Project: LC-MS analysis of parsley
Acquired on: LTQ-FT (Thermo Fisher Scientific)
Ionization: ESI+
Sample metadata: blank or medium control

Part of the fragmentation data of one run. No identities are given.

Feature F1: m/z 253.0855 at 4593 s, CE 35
    151.033	9999
    152.055	1635
    238.157	1496
    129.026	933
    225.172	914
    235.217	909
    236.129	535
    226.023	508
    211.002	480
    212.972	462

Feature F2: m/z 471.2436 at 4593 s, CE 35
    430.134	9999
    217.989	6244
    453.375	3244
    447.025	2053
    447.891	1627
    176.970	735
    452.407	516
    384.237	492
    194.940	491
    425.259	438

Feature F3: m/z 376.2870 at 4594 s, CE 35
    357.956	9999
    359.206	5888
    341.195	4155
    279.049	1374
    367.148	1117
    335.169	916
    280.261	823
    344.260	784
    213.129	736
    222.962	732

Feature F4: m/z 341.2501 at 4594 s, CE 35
    324.354	9999
    323.283	8451
    247.253	550
    135.135	477
    217.061	418
    121.072	405
    248.247	350
    175.132	299
    109.104	292
    147.059	287

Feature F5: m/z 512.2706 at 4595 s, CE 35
    494.029	9999
    495.028	4719
    489.102	3217
    503.508	3200
    476.154	2895
    471.011	2654
    323.173	2549
    382.412	2544
    391.208	2483
    495.700	1850

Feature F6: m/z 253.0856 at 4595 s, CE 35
    151.021	9999
    152.064	1519
    225.238	1354
    128.927	1288
    235.168	1266
    238.072	1241
    197.187	760
    236.074	564
    213.036	560
    239.239	549

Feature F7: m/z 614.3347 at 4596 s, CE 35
    596.433	9999
    567.543	4777
    595.594	4582
    551.490	2350
    597.428	1902
    604.663	1883
    538.546	1706
    283.092	1526
    395.477	1404
    587.113	1378

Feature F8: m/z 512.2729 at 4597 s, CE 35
    494.356	9999
    495.139	4768
    466.197	4548
    476.345	2539
    480.468	2115
    503.065	2031
    456.256	1803
    312.122	1670
    470.802	1564
    341.121	1398

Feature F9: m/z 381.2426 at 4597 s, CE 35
    365.295	9999
    341.798	975
    364.214	513
    323.293	461
    366.294	365
    363.266	362
    282.306	349
    354.436	303
    309.266	287
    337.208	284

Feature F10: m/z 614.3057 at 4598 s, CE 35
    596.426	9999
    595.569	8632
    568.193	3315
    597.494	2221
    509.390	1981
    584.033	1857
    521.552	1749
    416.031	1622
    604.925	1559
    526.960	1472

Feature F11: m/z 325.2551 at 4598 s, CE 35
    269.274	9999
    307.227	5185
    268.287	3430
    247.220	1881
    123.117	588
    225.120	482
    169.123	435
    157.063	410
    151.082	400
    170.969	399

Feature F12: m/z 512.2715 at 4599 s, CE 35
    494.393	9999
    489.973	2883
    310.982	2717
    449.253	2055
    490.995	2010
    503.660	1874
    365.929	1819
    495.374	1717
    463.936	1570
    471.333	1559

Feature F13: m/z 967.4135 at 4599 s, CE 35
    913.168	9999
    948.645	8931
    620.588	5956
    949.481	5505
    840.341	5261
    738.400	4573
    415.080	3770
    779.459	3759
    795.438	3684
    707.412	3564

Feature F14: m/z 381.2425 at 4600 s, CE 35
    363.316	9999
    371.415	325

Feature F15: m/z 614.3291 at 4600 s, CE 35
    596.213	9999
    597.483	2717
    567.811	2710
    579.780	1776
    307.267	1701
    426.704	1649
    351.145	1489
    605.048	1378
    553.433	1240
    395.410	1183

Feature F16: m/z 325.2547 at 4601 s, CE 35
    269.192	9999
    268.157	5024
    307.318	4973
    211.124	625
    169.097	623
    213.097	581
    109.091	534
    185.017	525
    197.252	488
    95.034	473

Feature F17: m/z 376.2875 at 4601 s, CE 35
    358.157	9999
    359.249	9447
    353.204	3667
    341.399	3071
    367.258	2680
    335.135	2019
    334.403	1820
    299.716	1799
    277.250	940
    340.291	898

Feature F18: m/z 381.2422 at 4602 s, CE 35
    363.246	9999
    371.664	367

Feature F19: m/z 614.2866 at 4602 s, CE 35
    595.561	9999
    596.459	5537
    597.406	3593
    568.305	2459
    307.318	2427
    567.338	2297
    539.556	1867
    582.103	1460
    593.707	1276
    335.413	1246

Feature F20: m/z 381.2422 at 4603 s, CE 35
    365.313	9999
    364.697	1739
    341.793	528
    374.083	466
    347.238	417
    354.404	414
    337.173	376
    363.225	355
    299.280	341
    281.239	340

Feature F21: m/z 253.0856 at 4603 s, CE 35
    150.961	9999
    152.092	2159
    238.228	1984
    235.173	1748
    225.083	1512
    236.104	1151
    128.958	997
    213.100	978
    239.153	588
    211.083	521

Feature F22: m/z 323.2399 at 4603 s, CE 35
    305.312	9999
    247.309	3435
    135.076	2583
    245.236	2408
    183.171	2251
    149.102	1695
    121.129	1468
    265.181	1389
    308.292	1219
    133.075	1198

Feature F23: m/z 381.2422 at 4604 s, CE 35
    363.236	9999
    334.993	228
    321.228	227
    339.712	226
    323.365	207

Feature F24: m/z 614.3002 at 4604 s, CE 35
    595.405	9999
    596.307	4956
    597.324	3579
    581.880	2213
    604.934	1930
    569.607	1820
    553.420	1644
    591.599	1620
    525.235	1482
    394.322	1467

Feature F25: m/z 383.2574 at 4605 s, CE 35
    365.334	9999
    364.272	1699
    341.976	1133
    355.433	493
    374.060	465
    337.079	389
    324.885	347
    323.388	278
    295.117	268
    347.276	248

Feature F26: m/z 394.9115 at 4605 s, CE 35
    377.313	9999
    376.267	2441
    348.331	629
    349.417	530
    337.248	435
    255.102	427
    269.023	416
    353.878	360
    336.204	347
    387.196	340

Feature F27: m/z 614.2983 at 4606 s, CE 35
    596.408	9999
    595.504	4257
    597.375	1196
    567.653	1094
    591.267	957
    283.204	947
    577.061	889
    482.905	876
    205.149	855
    604.952	812

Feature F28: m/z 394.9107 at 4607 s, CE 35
    377.373	9999
    376.439	2829
    349.337	710
    359.344	419
    282.297	351
    358.228	338
    305.235	333
    223.086	324
    301.042	320
    386.075	315

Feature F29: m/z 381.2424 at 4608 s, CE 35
    363.295	9999
    364.266	4775
    365.342	302
    354.298	255

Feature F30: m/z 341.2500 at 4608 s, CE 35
    323.284	9999
    135.109	373
    121.067	349
    305.370	235
    147.048	209
    161.041	208

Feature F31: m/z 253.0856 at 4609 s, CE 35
    151.051	9999
    235.180	2651
    225.137	1734
    128.925	1442
    238.145	1360
    176.961	1211
    174.964	1138
    217.253	904
    195.139	684
    167.110	621

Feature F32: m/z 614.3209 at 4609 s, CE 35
    596.406	9999
    595.469	5615
    568.244	2301
    579.106	2167
    597.441	2075
    560.264	1804
    567.466	1675
    357.111	1416
    593.271	1369
    550.633	1297

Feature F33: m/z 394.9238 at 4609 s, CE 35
    377.405	9999
    376.387	2627
    353.095	821
    301.231	796
    349.364	584
    337.320	407
    348.405	395
    386.091	377
    281.295	331
    341.343	328

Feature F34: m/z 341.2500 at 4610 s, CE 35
    323.262	9999
    135.128	417
    121.090	396
    217.205	240
    109.091	235
    149.076	228
    231.123	215
    245.138	206
    305.340	202

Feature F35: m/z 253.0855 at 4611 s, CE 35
    151.002	9999
    238.210	1726
    176.995	1434
    235.285	1256
    174.927	1023
    129.037	961
    225.189	644
    211.206	517
    197.140	504
    98.959	495

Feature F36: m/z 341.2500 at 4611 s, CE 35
    325.320	9999
    314.359	702
    307.331	398

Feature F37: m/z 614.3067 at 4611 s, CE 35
    596.584	9999
    595.570	6952
    597.544	3432
    567.633	3215
    581.568	2556
    568.685	2492
    594.884	1985
    604.897	1599
    276.155	1584
    351.283	1496

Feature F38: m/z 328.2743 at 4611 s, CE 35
    310.270	9999
    309.315	2895
    252.035	674
    214.138	612
    129.042	548
    299.228	471
    228.185	393
    200.162	368
    212.980	368
    249.146	349

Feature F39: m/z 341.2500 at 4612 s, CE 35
    323.255	9999
    247.179	669
    135.030	476
    121.086	357
    305.353	333
    109.087	267
    149.040	231
    161.057	229
    175.036	222
    147.063	213

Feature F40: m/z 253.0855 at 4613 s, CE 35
    151.073	9999
    253.086	2973
    174.952	2270
    235.188	1918
    177.051	1804
    238.001	1265
    225.183	1229
    128.965	867
    211.008	667
    98.995	589

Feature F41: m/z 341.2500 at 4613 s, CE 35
    325.321	9999
    314.384	662
    307.368	427

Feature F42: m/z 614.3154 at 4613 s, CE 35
    595.659	9999
    596.483	6650
    597.352	3525
    473.305	3049
    605.695	2527
    338.319	2280
    567.984	2232
    395.476	1950
    540.774	1861
    578.598	1859

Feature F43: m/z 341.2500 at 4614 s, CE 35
    325.279	9999
    307.294	397

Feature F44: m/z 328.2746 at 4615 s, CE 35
    310.303	9999
    251.964	651
    299.305	591
    250.193	517
    154.843	428
    214.144	407
    228.073	387
    250.982	365
    249.030	358
    282.214	355

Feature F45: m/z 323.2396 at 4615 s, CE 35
    305.290	9999
    245.286	3149
    149.082	2363
    183.107	2159
    287.242	2140
    265.197	2005
    135.140	1888
    197.222	1782
    121.056	1736
    277.336	1692

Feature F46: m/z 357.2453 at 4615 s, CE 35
    339.283	9999
    338.341	3171
    321.368	589
    263.265	316
    268.921	312
    314.390	296
    325.297	221

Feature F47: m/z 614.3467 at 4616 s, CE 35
    595.825	9999
    596.618	8691
    591.638	3669
    577.817	2829
    597.430	2409
    539.232	1880
    307.182	1731
    586.696	1636
    570.511	1576
    443.307	1506

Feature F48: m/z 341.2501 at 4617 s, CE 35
    324.307	9999
    323.289	9735
    135.061	516
    248.265	480
    231.191	428
    149.179	411
    217.070	352
    161.128	334
    121.078	329
    305.234	325

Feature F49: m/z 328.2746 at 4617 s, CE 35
    310.299	9999
    309.201	2098
    250.296	773
    252.091	593
    213.265	437
    249.223	429
    292.327	397
    143.044	385
    268.274	385
    214.140	372

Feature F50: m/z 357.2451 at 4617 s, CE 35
    339.326	9999
    338.350	4035
    263.263	808
    340.355	622
    315.904	481
    321.350	392
    325.323	300
    348.389	253
    328.354	219
    213.169	218

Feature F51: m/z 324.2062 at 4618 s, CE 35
    268.147	9999
    212.143	349

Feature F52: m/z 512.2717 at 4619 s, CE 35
    494.431	9999
    493.454	8383
    503.008	6098
    495.524	5395
    452.379	4099
    484.373	3271
    453.779	3086
    431.016	2049
    476.430	1894
    312.237	1852

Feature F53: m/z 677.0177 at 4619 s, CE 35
    659.621	9999
    658.615	9726
    645.755	8144
    602.357	8066
    640.678	7992
    657.813	5234
    630.498	4570
    653.683	3918
    331.308	3703
    618.372	3667

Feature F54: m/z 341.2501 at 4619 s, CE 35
    323.313	9999
    324.332	9652
    314.391	2030
    247.093	719
    135.008	708
    109.062	444
    147.009	358
    248.311	353
    121.109	327
    231.238	326

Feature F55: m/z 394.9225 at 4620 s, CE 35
    377.291	9999
    376.354	2160
    348.392	618
    359.179	461
    337.411	446
    335.385	438
    353.231	402
    311.159	394
    367.299	360
    349.355	343

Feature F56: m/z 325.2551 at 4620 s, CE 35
    269.179	9999
    307.240	4970
    268.134	3232
    247.251	1958
    123.073	622
    109.026	561
    289.289	525
    211.140	516
    171.056	511
    169.099	463

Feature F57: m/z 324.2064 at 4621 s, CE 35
    268.112	9999
    212.069	294

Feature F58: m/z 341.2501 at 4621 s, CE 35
    323.303	9999
    324.337	9916
    314.378	2027
    135.093	636
    247.267	604
    231.072	457
    108.997	456
    217.081	418
    121.083	415
    149.129	395

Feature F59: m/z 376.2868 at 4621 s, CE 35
    341.283	9999
    367.075	9599
    359.358	8407
    335.127	7192
    332.241	4699
    300.106	4179
    302.062	3862
    330.095	3493
    355.094	3261
    347.171	3147

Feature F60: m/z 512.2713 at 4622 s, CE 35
    494.567	9999
    502.928	6884
    495.362	4965
    465.927	4687
    493.679	3838
    462.798	2829
    411.423	2590
    469.289	2541
    277.144	2040
    380.190	2040

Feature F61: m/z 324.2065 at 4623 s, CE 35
    268.170	9999
    212.193	336

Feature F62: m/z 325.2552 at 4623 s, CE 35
    269.185	9999
    307.245	5654
    268.161	3466
    247.294	1950
    211.224	680
    185.168	514
    169.072	506
    197.089	500
    95.107	428
    225.026	416

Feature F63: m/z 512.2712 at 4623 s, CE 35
    494.297	9999
    481.492	2318
    437.651	2312
    502.587	2043
    468.530	1983
    474.276	1849
    312.257	1636
    453.541	1500
    258.180	1465
    295.217	1332

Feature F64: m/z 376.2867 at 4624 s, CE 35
    313.340	9999
    334.753	8564
    357.416	6054
    341.310	5307
    367.230	5136
    340.320	3232
    286.318	2110
    320.375	2090
    331.985	2087
    301.317	1949

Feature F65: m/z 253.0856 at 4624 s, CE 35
    150.981	9999
    238.012	2724
    152.050	2433
    235.198	1950
    236.201	1137
    128.999	971
    239.140	918
    225.219	900
    217.160	585
    197.150	575

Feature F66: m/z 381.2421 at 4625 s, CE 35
    363.244	9999
    335.154	271

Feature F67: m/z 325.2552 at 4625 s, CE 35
    269.190	9999
    307.271	6240
    268.178	2929
    225.254	568
    108.981	537
    211.159	527
    157.124	471
    171.095	432
    136.993	410
    183.083	403

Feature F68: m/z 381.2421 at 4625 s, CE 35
    365.346	9999
    341.825	973
    323.058	527
    363.706	454
    282.344	439
    355.421	326
    241.069	316
    295.309	311
    337.338	300
    339.329	250

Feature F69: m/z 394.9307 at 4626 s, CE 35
    377.186	9999
    385.375	507
    359.233	304
    337.267	296
    335.176	240
    173.194	207

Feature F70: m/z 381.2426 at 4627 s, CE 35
    363.193	9999
    335.050	325

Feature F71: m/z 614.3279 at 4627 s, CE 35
    596.359	9999
    595.621	9311
    597.080	4902
    591.206	2795
    553.488	2076
    567.606	1907
    335.411	1863
    291.098	1537
    578.282	1384
    555.045	1348

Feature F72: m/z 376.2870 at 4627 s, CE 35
    359.198	9999
    358.416	7543
    357.247	1699
    338.045	1516
    367.377	1471
    345.194	1444
    163.141	1420
    192.876	1333
    347.969	1250
    123.063	1189

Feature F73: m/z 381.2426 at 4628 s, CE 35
    365.296	9999
    364.277	2306
    341.844	951
    325.350	555
    347.412	381
    354.324	364
    323.342	324
    295.233	272
    339.330	220
    337.241	211

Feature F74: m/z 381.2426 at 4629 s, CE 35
    363.323	9999
    371.735	315

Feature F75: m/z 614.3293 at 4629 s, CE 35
    596.345	9999
    595.711	9276
    597.020	4162
    395.291	3881
    365.327	2082
    567.918	1865
    555.372	1725
    582.242	1615
    552.413	1507
    577.663	1432

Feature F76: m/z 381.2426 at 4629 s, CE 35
    365.348	9999
    364.428	2235
    341.896	1395
    295.111	485
    269.242	376
    347.385	361
    355.344	290
    337.322	275
    340.710	259
    373.903	255

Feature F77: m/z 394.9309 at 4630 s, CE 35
    377.390	9999
    376.352	1715
    353.313	370
    349.333	368
    239.153	345
    337.000	339
    301.198	276
    358.333	213
    318.961	208
    297.196	208

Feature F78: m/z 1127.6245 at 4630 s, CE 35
    1098.046	9999
    1110.079	4887
    941.301	3586
    788.409	3344
    1109.129	2964
    810.562	2763
    846.820	2204
    833.461	2190
    1090.869	1522
    698.972	1268

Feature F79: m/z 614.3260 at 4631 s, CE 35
    596.610	9999
    595.737	8744
    335.333	4697
    578.548	2619
    604.948	2070
    577.515	2015
    552.012	1544
    610.460	1457
    597.536	1341
    572.707	1171

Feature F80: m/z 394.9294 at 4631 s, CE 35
    377.320	9999
    376.302	2817
    353.129	638
    301.234	286
    366.782	277
    337.239	270
    223.196	249
    227.061	238
    351.255	235
    386.295	226

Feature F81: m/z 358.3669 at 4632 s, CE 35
    340.332	9999
    298.325	229
    312.061	216

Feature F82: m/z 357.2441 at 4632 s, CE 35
    339.358	9999
    245.150	677
    321.325	550
    315.313	457
    340.343	457
    263.311	406
    315.958	380
    296.286	376
    269.113	352
    311.278	213

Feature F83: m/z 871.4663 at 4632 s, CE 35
    852.759	9999
    853.639	4990
    776.258	2868
    865.126	2280
    802.573	1905
    854.556	1694
    681.049	1612
    539.368	1533
    581.689	1379
    835.754	1300

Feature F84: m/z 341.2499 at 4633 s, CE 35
    323.266	9999
    247.258	521
    135.124	437
    121.043	363
    305.273	354
    149.159	320
    231.116	240

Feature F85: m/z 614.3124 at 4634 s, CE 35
    596.409	9999
    567.849	4211
    553.451	2732
    335.398	2278
    595.415	2138
    539.582	2071
    610.159	1855
    395.450	1815
    588.502	1767
    597.411	1443

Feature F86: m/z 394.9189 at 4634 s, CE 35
    377.386	9999
    301.267	517
    349.311	514
    335.358	500
    358.345	494
    367.292	434
    283.246	428
    241.245	423
    333.293	402
    359.364	340

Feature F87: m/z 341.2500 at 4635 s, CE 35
    323.255	9999
    247.244	488
    135.028	330
    121.078	300
    305.251	272
    299.303	248
    149.060	240
    108.989	232

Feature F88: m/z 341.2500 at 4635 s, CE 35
    325.298	9999
    307.249	420

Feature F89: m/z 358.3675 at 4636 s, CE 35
    340.366	9999
    341.340	777
    106.024	240
    322.372	211
    349.912	202

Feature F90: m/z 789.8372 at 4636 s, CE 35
    772.430	9999
    771.580	7587
    685.002	7519
    535.520	1866
    752.920	1754
    728.483	1648
    459.434	1575
    634.997	1437
    461.360	1433
    773.670	1401

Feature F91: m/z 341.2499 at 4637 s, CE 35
    323.257	9999
    247.207	518
    121.117	356
    135.124	301
    149.118	253
    305.236	245
    147.036	240
    161.072	218
    299.335	207

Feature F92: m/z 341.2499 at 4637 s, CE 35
    325.325	9999
    307.282	414

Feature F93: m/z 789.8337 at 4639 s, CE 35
    772.461	9999
    771.436	7758
    742.891	3601
    748.165	2363
    765.140	2162
    751.619	1947
    449.489	1933
    753.538	1774
    744.111	1744
    702.123	1664

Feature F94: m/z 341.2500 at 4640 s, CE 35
    325.268	9999
    324.343	1618
    247.303	239
    307.349	236

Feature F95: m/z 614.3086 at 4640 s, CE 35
    596.396	9999
    595.644	5419
    597.294	3701
    578.480	3130
    567.565	2151
    591.019	1877
    568.792	1791
    398.782	1730
    605.806	1705
    571.557	1305

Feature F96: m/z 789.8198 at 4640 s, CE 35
    771.842	9999
    772.585	7685
    709.509	2863
    353.341	2790
    309.242	2060
    757.904	2020
    490.952	1814
    762.889	1742
    309.934	1649
    669.331	1531

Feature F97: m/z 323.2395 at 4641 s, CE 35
    305.271	9999
    245.212	2412
    149.091	2367
    287.203	2258
    183.019	2081
    121.100	2075
    135.141	1911
    281.273	1564
    265.216	1499
    267.214	1424

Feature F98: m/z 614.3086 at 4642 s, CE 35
    596.349	9999
    595.579	9218
    597.274	5151
    568.441	4626
    590.644	3352
    567.408	3066
    335.232	2585
    552.159	2036
    577.966	2025
    584.680	1916

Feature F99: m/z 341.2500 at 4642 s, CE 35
    324.288	9999
    323.278	9457
    314.366	1932
    247.258	589
    135.040	576
    149.187	378
    248.297	373
    217.188	357
    146.985	345
    121.018	321

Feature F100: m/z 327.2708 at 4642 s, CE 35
    310.273	9999
    309.221	2500
    213.105	601
    228.142	540
    249.152	533
    299.186	490
    282.197	460
    128.945	437
    143.060	435
    292.329	393

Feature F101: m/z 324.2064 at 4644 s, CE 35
    268.177	9999
    212.182	314

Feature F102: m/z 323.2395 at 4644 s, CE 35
    305.262	9999
    247.182	2966
    245.206	2193
    183.094	1922
    265.122	1864
    281.227	1588
    149.034	1518
    195.063	1047
    171.094	1024
    241.121	1024

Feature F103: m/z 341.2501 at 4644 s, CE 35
    323.294	9999
    324.334	9198
    247.269	604
    135.063	520
    121.038	495
    149.148	417
    231.100	358
    248.252	346
    147.067	344
    161.120	329

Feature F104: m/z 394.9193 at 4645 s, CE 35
    377.295	9999
    376.415	1634
    349.335	737
    348.304	672
    335.299	502
    385.379	492
    337.238	489
    341.388	442
    358.372	343
    283.204	297

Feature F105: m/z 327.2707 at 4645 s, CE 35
    310.325	9999
    309.316	1494
    250.190	568
    228.214	462
    214.223	346
    268.202	339
    292.293	337
    249.255	327
    318.953	323
    156.145	290

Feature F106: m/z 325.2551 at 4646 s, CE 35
    269.209	9999
    307.343	4938
    268.180	3095
    170.985	575
    137.067	487
    95.040	462
    211.084	453
    109.097	439
    289.140	431
    225.169	413

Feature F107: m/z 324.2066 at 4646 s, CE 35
    268.174	9999
    212.130	393

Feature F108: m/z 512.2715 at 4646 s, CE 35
    493.811	9999
    466.250	5395
    495.227	4921
    476.420	3862
    488.959	2438
    494.522	1948
    467.561	1511
    379.132	1341
    380.391	1304
    192.997	1301

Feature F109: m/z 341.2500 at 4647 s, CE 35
    323.306	9999
    324.299	9398
    247.281	778
    121.046	551
    135.007	470
    149.163	390
    175.018	379
    147.048	374
    231.203	364
    248.311	352

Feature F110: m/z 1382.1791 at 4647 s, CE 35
    1363.274	9999
    1012.130	3453
    1364.271	1730
    1278.314	1678
    1315.055	1635
    837.490	1290

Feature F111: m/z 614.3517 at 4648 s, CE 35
    596.317	9999
    595.476	3410
    578.175	2812
    579.119	2597
    597.268	2373
    571.442	1500
    459.242	1321
    540.695	1296
    604.823	1246
    427.356	1230

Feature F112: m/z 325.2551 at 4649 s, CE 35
    269.224	9999
    307.235	5371
    268.149	3679
    279.274	579
    122.977	554
    137.084	455
    170.976	440
    95.051	434
    157.057	409
    225.218	409

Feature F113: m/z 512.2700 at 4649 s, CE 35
    493.974	9999
    494.931	7612
    503.440	7197
    343.769	3681
    461.654	3667
    210.869	2107
    495.778	2097
    318.264	1942
    502.248	1909
    476.656	1904

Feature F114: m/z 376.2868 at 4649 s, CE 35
    358.085	9999
    359.109	6943
    334.162	3564
    330.277	3093
    335.079	2123
    341.303	1936
    366.854	1733
    327.269	1540
    248.065	1156
    348.985	1063

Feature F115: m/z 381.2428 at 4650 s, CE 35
    363.230	9999

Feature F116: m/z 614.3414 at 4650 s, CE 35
    596.201	9999
    605.288	4150
    597.081	3464
    395.456	2408
    595.017	1847
    567.518	1661
    309.234	1562
    431.166	1361
    553.793	1218
    581.620	1168

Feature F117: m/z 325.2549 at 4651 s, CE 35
    269.248	9999
    307.252	5395
    268.116	3928
    247.301	1869
    109.079	525
    123.035	503
    171.066	442
    225.095	439
    183.073	431
    289.246	408

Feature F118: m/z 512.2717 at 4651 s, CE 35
    494.377	9999
    495.211	5331
    471.270	4543
    493.590	3740
    483.418	2048
    424.738	2032
    423.346	1658
    456.227	1634
    454.230	1562
    341.385	1522
